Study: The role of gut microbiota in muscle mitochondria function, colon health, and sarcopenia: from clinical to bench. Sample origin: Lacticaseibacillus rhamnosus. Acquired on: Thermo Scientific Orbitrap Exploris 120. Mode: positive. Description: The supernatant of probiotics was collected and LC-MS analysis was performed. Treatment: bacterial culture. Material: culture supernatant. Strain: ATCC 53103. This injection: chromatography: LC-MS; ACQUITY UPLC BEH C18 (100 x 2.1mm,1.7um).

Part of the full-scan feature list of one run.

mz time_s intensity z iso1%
862.6 20 2.9e6 - -
583.4 20 2.6e6 - -
864.6 20 2.4e6 - -
906.7 20 2.2e6 - -
1090.7 21 7.8e6 1 95
936.1 21 7.4e6 - -
791.0 21 7.4e6 - -
725.2 21 7.0e6 - -
601.7 21 7.0e6 - -
857.1 21 6.9e6 - -
834.6 21 6.5e6 - -
791.5 21 6.4e6 - -
1026.2 21 6.3e6 - -
753.5 21 6.0e6 - -
724.5 21 5.9e6 1 70
803.5 21 5.9e6 - -
847.6 21 5.7e6 - -
856.6 21 5.6e6 - -
747.5 21 5.1e6 - -
776.9 21 5.1e6 1 68
690.2 21 5.1e6 - -
770.0 21 5.0e6 - -
1113.3 21 5.0e6 - -
754.2 21 4.8e6 - -
1112.8 21 4.8e6 1 75
1134.8 21 4.8e6 1 58
768.5 21 4.6e6 - -
902.6 21 4.6e6 - -
790.5 21 4.4e6 - -
739.8 21 4.3e6 - -
635.9 21 4.2e6 - -
596.4 21 3.7e6 - -
681.1 21 3.5e6 - -
843.6 21 3.5e6 - -
680.1 21 3.2e6 - -
627.1 21 2.8e6 - -
909.1 21 2.7e6 - -
91.8 21 2.4e6 - -
983.2 21 2.3e6 - -
866.6 21 2.3e6 - -
885.6 21 2.1e6 - -
753.9 21 6.2e6 - -
821.2 21 4.6e6 - -
747.0 21 4.4e6 - -
785.5 21 3.7e6 - -
836.9 21 2.5e6 - -
719.8 22 2.7e6 - -
487.8 23 7.1e6 - -
379.7 23 4.1e6 - -
423.8 23 3.6e6 - -
1084.8 23 3.2e6 - -
1054.2 23 3.2e6 - -
1006.2 23 2.9e6 - -
445.8 23 2.9e6 - -
1085.3 23 2.9e6 - -
1032.2 23 2.7e6 - -
1050.2 23 2.6e6 - -
988.2 23 2.6e6 - -
72.0 23 2.5e6 - -
77.0 23 2.5e6 - -
1053.7 23 2.4e6 - -
348.7 23 1.9e6 - -
81.9 23 1.6e6 - -
1031.7 23 1.6e6 - -
377.7 23 5.6e6 - -
390.7 23 5.0e6 - -
368.7 23 4.7e6 - -
355.2 23 2.6e6 - -
370.7 23 2.4e6 - -
391.2 23 2.0e6 - -
412.7 24 2.3e6 - -
77.0 24 1.8e6 - -
357.7 24 1.5e6 - -
183.1 25 3.6e6 - -
984.2 25 1.9e6 - -
118.0 25 5.6e6 - -
171.1 25 2.9e6 - -
1020.7 25 2.0e6 - -
1007.2 25 1.1e6 - -
1054.7 26 6.1e6 - -
1090.3 26 6.1e6 - -
1098.8 26 5.7e6 - -
1042.2 26 4.3e6 - -
1063.2 26 2.7e6 - -
791.6 27 7.2e6 - -
1121.3 27 7.2e6 1 41
797.2 27 7.1e6 - -
782.9 27 7.0e6 - -
1099.3 27 7.0e6 1 70
1099.8 27 6.5e6 - -
1088.7 27 6.3e6 1 58
773.9 27 6.0e6 - -
1041.7 27 5.9e6 1 57
1143.8 27 5.8e6 - -
1076.8 27 5.5e6 1 107
835.1 27 5.2e6 - -
788.6 27 5.1e6 - -
562.4 27 5.0e6 - -
1142.8 27 5.0e6 - -
1063.8 27 4.8e6 1 98
